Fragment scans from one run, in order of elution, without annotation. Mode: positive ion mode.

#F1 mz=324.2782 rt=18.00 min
289.2547/17
271.2423/14
215.1772/10
201.1638/9
191.1804/25
187.1481/11
163.1486/20
161.1299/14
159.1181/9
151.1481/11
151.1106/28
149.1323/14
139.1105/15
135.1164/41
133.0991/12
125.0948/13
123.1156/37
121.1010/71
109.1005/68
107.0850/69
105.0695/14
97.1006/10
95.0853/100
93.0691/33
83.0855/19
81.0697/65
69.0704/18
67.0526/9

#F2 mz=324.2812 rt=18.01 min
289.2518/16
271.2413/11
191.1795/21
189.1626/12
175.1459/11
163.1482/16
161.1333/10
159.1163/8
151.1462/10
151.1104/21
149.1340/10
147.1147/14
139.1116/18
135.1158/26
133.0997/14
123.1157/25
121.1011/66
119.0861/11
111.1165/8
109.1005/60
107.0850/48
105.0694/10
97.1008/10
95.0854/100
93.0709/23
83.0850/22
81.0693/60
69.0703/18

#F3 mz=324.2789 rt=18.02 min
289.2528/19
271.2361/11
215.1759/8
201.1642/8
191.1793/19
189.1624/11
175.1461/14
163.1472/18
161.1325/9
151.1416/12
151.1091/18
149.1319/16
147.1169/12
139.1108/21
135.1173/27
133.1006/16
123.1166/25
122.1046/9
121.1009/65
109.1006/61
107.0855/46
97.1007/11
95.0848/100
93.0695/25
83.0848/15
81.0697/60
79.0538/9
69.0691/16

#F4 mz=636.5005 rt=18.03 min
347.2622/3
330.2467/24
329.2445/100
290.2533/5
289.2541/21
188.1276/2
173.1318/2
172.1320/10
171.1048/3
156.1077/3
155.1070/12
142.1218/2
125.0950/3
111.0789/2
109.1022/7
97.1003/2
93.0686/3
81.0705/2
67.0521/2

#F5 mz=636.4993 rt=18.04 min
331.2503/3
330.2499/20
329.2439/100
290.2552/6
289.2522/21
189.1095/2
188.1280/3
173.1188/3
172.1323/8
155.1053/16
135.0782/2
125.0952/6
109.0997/7
97.1002/3

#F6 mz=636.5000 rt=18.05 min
347.2489/3
331.2591/5
330.2460/26
329.2432/100
290.2523/8
289.2496/25
287.2431/3
191.1806/2
188.1285/3
173.1159/3
172.1324/14
171.1022/3
156.1082/3
155.1056/17
135.0769/4
125.0958/8
123.1167/3
109.1016/3
107.0859/5
97.1003/4
93.0710/3
83.0927/2
67.0513/4

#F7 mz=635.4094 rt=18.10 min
347.2667/3
330.2461/30
329.2436/100
319.2278/6
317.2532/3
317.2087/6
302.2314/4
301.2137/11
299.1912/8
290.2506/4
289.2508/20
281.1888/5
274.2190/3
273.2188/10
271.2055/4
255.2065/4
253.1959/3
245.2265/3
188.1255/6
172.1343/6
171.0988/4
155.1054/16
135.1150/3
135.0773/3
121.1039/3
107.0859/3
105.0779/5
97.1015/4

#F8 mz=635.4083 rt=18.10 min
347.2576/3
331.2440/5
330.2439/16
329.2437/100
319.2345/6
318.2184/3
317.2088/6
315.0916/3
302.2183/3
301.2172/14
299.2070/8
290.2532/3
289.2519/16
281.1890/7
273.2209/8
272.2197/4
271.1997/8
255.2174/4
189.1045/3
172.1324/6
161.1249/3
155.1110/6
135.1151/5
135.0802/3
125.0982/3
121.0998/3
109.1003/4
97.0986/3

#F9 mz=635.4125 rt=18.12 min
347.2578/5
330.2455/26
329.2436/100
319.2232/19
317.2163/9
301.2155/35
300.2077/7
299.2010/25
290.2578/6
289.2671/11
283.2155/6
281.1829/10
273.2207/37
271.2014/16
261.1443/6
255.2110/18
253.1933/6
189.0972/5
187.1043/5
177.0890/5
171.1109/5
155.1067/11
135.1147/4
125.0940/7
109.1007/6
97.0973/5
95.0847/6
81.0799/5

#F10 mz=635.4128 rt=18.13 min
330.2466/26
329.2459/100
319.2224/28
317.2042/20
302.2189/11
301.2132/79
299.1992/49
289.2571/14
281.1873/20
274.2203/14
273.2209/26
271.2076/18
263.1832/7
261.1449/9
255.2100/26
253.1913/9
245.2197/9
243.2118/7
189.0906/8
175.1080/9
171.1161/7
163.1371/7
143.0888/7
135.1160/9
123.1126/8
121.0658/7
109.0968/7
107.0842/8

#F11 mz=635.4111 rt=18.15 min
330.2508/34
329.2445/100
319.2278/44
317.2099/25
302.2219/21
301.2155/58
300.2053/24
299.2020/55
289.2486/12
281.1901/22
274.2209/15
273.2156/39
271.2052/25
261.1443/13
256.2112/10
255.2076/21
253.1930/22
245.2246/9
243.2057/13
197.1314/11
189.1670/11
163.1437/9
161.0983/16
149.1282/8
149.0896/8
145.1029/8
135.1187/11
109.1009/14

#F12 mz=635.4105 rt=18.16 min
330.2532/20
329.2446/100
320.2284/13
319.2225/31
318.2230/8
317.2172/20
302.2124/20
301.2155/81
300.1960/15
299.1978/70
289.2478/10
281.1920/24
274.2210/8
273.2195/36
272.2106/10
271.2025/28
256.2134/10
255.2083/24
253.1961/16
243.1407/8
217.1555/9
199.1434/11
189.1639/8
161.0965/9
159.1177/8
143.0957/11
135.1131/9
109.1015/8

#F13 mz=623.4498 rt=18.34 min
607.4510/9
606.4739/9
605.4529/21
306.2506/19
305.2517/100
301.2149/12
289.2448/11
288.2920/7
288.2542/7
287.2396/42
274.2212/9
273.2213/9
270.2282/9
269.2290/23
245.2298/17
227.1850/7
217.1943/7
203.1770/8
161.1364/6
160.1138/7
159.1171/8
157.1117/6
147.1152/20
139.1109/7
123.1143/7
121.1044/10
95.0862/10
81.0724/8

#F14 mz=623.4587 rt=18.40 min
623.4628/9
606.4677/12
605.4484/37
306.2477/25
305.2466/100
301.2155/10
288.2376/8
287.2360/58
273.2157/15
270.2254/7
269.2274/23
255.2063/9
205.1585/7
189.1658/12
179.1476/7
175.1528/6
163.1489/9
149.1319/13
147.1283/8
135.1158/7
123.1188/17
121.1027/7
120.0842/7
109.1035/9
107.0837/8
95.0851/11
93.0691/10
81.0691/7

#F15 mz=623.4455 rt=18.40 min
606.4704/11
605.4458/29
306.2509/17
305.2461/100
301.2728/7
301.2143/13
288.2385/13
287.2327/41
273.2166/12
270.2234/7
269.2263/15
255.2070/16
235.1718/6
217.1544/6
201.1590/7
189.1640/10
163.1084/6
161.1391/7
149.1332/7
139.1163/6
135.1152/17
133.0989/6
123.1187/8
121.1039/7
107.0844/6
105.0659/8
95.0869/6
83.0835/6

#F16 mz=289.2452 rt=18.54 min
163.1460/11
161.1337/10
151.1117/12
149.1279/11
147.1150/11
145.1002/8
135.1175/27
133.1005/15
123.1168/20
122.1024/11
121.1008/64
119.0873/11
110.1029/10
109.1009/51
107.0854/53
105.0700/15
97.0984/14
97.0653/8
96.0860/8
95.0854/97
93.0702/51
83.0864/13
82.0710/9
81.0704/100
79.0521/14
77.0382/10
69.0710/19
67.0559/13

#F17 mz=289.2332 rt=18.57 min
191.1747/6
163.1484/7
161.1294/7
159.1156/7
151.1081/9
149.1306/6
147.1136/8
145.1002/5
139.1104/5
135.1153/13
133.0973/11
123.1159/15
122.1018/6
121.1009/47
119.0858/8
110.1045/5
109.1009/49
107.0844/42
105.0694/14
96.0891/7
95.0849/100
93.0700/27
91.0512/13
83.0837/9
81.0688/67
79.0533/13
69.0697/22
67.0540/10

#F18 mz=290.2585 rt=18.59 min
201.1621/7
175.1473/7
163.1435/7
151.1148/9
149.1295/7
135.1166/22
133.1021/9
125.0951/9
123.1172/25
121.1029/38
119.0843/11
111.1155/6
110.1055/7
109.1020/67
109.0642/7
107.0852/47
105.0667/7
97.0638/9
96.0895/26
95.0845/100
93.0685/28
91.0536/8
83.0856/13
82.0731/9
81.0689/76
79.0540/12
69.0684/25
67.0551/14

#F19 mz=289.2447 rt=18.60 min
189.1622/7
187.1451/6
177.1585/7
163.1456/11
161.1352/9
151.1084/9
149.1294/13
147.1142/11
145.0980/15
135.1161/30
133.0966/17
123.1176/21
122.1030/8
121.1003/50
119.0849/13
111.1165/10
109.1000/52
107.0848/56
105.0710/12
97.0997/15
96.0861/7
95.0863/83
93.0704/58
83.0853/18
81.0695/100
79.0538/19
69.0706/21
67.0549/20

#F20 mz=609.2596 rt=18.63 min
609.2686/100
337.2851/6
301.2019/5
253.2023/6
245.1531/6
205.1607/6
201.0699/6
95.0847/6

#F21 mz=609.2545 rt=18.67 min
593.4259/35
353.1731/36
319.2225/71
301.2151/63
293.1708/41
290.2507/38
275.1625/75
273.2159/100
247.1772/36
245.2214/39
229.1574/46
211.1479/75
177.2074/46
155.1723/35
95.0956/51

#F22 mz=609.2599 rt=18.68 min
377.2734/30
319.2277/44
301.2105/69
293.1808/22
289.2588/32
275.2060/34
275.1578/100
273.2310/67
247.1715/56
229.1512/24
211.1364/25
197.0364/22
189.0888/25
187.1493/26
175.1021/27
165.1865/30
148.0919/29
95.0453/24

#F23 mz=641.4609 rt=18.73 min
641.4657/16
624.4749/9
623.4788/14
605.4517/11
307.2569/7
306.2494/19
305.2445/100
301.2142/8
288.2336/19
287.2343/62
273.2495/8
269.2260/22
213.1548/7
189.1673/7
163.1503/9
163.1104/8
159.1160/7
153.1301/8
149.1311/10
147.1148/8
139.1091/10
135.1185/8
119.0805/7
109.1004/23
107.0862/6
95.0832/10
93.0692/6
81.0730/7

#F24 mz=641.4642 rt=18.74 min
624.4694/8
623.5730/10
623.4619/24
605.4444/16
306.2493/23
305.2456/100
301.2120/8
288.2774/7
288.2375/9
287.2335/50
269.2306/13
229.1996/7
213.1531/7
190.1745/7
189.1634/13
187.1531/6
163.1477/13
161.1309/8
159.1141/7
149.1343/9
139.1058/10
135.1172/8
133.0961/8
123.1171/7
121.1002/7
109.0986/29
95.0860/7
81.0684/10

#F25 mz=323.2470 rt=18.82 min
305.2467/15
235.1682/7
203.1774/7
163.1456/9
163.1114/8
161.1318/15
153.1246/6
151.1113/11
149.1317/37
147.1171/8
141.0884/7
140.1148/12
139.1113/100
137.1290/7
135.1171/18
133.0979/11
123.1162/30
121.1007/39
109.1014/26
107.0851/28
105.0683/7
97.0985/9
95.0856/40
93.0690/26
83.0838/9
81.0696/23
69.0688/11
69.0320/9

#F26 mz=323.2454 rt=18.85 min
305.2463/18
287.2356/6
179.1423/7
163.1472/9
163.1104/6
161.1316/15
151.1096/9
149.1309/33
147.1165/7
141.0917/5
140.1129/9
139.1111/100
135.1159/13
133.1013/9
125.0990/7
123.1158/24
121.1009/26
119.0864/7
109.0997/20
107.0848/33
105.0688/7
97.0648/7
95.0844/38
93.0692/19
83.0854/11
81.0696/18
69.0696/9
69.0327/5

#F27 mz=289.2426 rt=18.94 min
201.1679/7
191.1806/7
163.1537/6
159.1176/9
151.1127/11
149.1309/7
147.1180/10
137.1290/7
136.1203/7
135.1151/22
133.1009/15
125.0959/7
123.1138/29
121.1007/42
119.0878/18
109.1015/50
107.0860/30
105.0691/17
97.0646/7
96.0875/8
95.0852/100
93.0698/57
83.0834/16
83.0482/6
82.0721/9
81.0695/80
69.0680/25
67.0538/20

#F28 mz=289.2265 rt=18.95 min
205.1492/4
189.1621/4
187.1570/4
153.1307/5
151.1142/10
149.1330/6
147.1161/5
139.1158/8
135.1198/13
133.1049/8
123.1167/19
121.1019/35
119.0849/11
109.1013/28
108.0864/6
107.0852/33
105.0685/11
97.1002/10
96.0876/5
95.0850/100
93.0725/26
91.0537/10
83.0860/8
82.0698/6
81.0685/42
79.0544/8
69.0688/9
67.0536/14

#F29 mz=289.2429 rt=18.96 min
187.1491/7
175.1479/5
163.1527/6
159.1138/8
151.1110/5
149.1273/10
147.1144/11
139.1075/10
135.1141/21
133.0976/6
125.0924/13
123.1142/20
121.1001/48
119.0879/8
109.1019/49
107.0847/75
105.0736/12
97.0997/8
97.0665/5
96.0877/15
95.0844/100
93.0705/31
81.0701/81
79.0540/15
77.0368/5
69.0676/17
67.0765/8
67.0539/13

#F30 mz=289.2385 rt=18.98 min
175.1503/5
163.1525/8
161.1284/6
151.1120/7
149.1315/6
147.1172/6
139.1065/9
135.1184/13
133.0999/11
125.0879/6
123.1157/17
122.1006/7
121.1014/37
119.0866/14
110.1002/5
109.0992/42
107.0832/33
105.0721/9
97.1017/8
96.0902/9
95.0849/100
93.0702/35
91.0537/6
83.0858/12
81.0688/66
77.0379/6
69.0699/28
67.0540/11

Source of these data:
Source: Eremophila platythamnos
Mass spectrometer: micrOTOF-Q II
Sample: material: leaf extract; setting: eremean; phylogenetic clade: h
Project: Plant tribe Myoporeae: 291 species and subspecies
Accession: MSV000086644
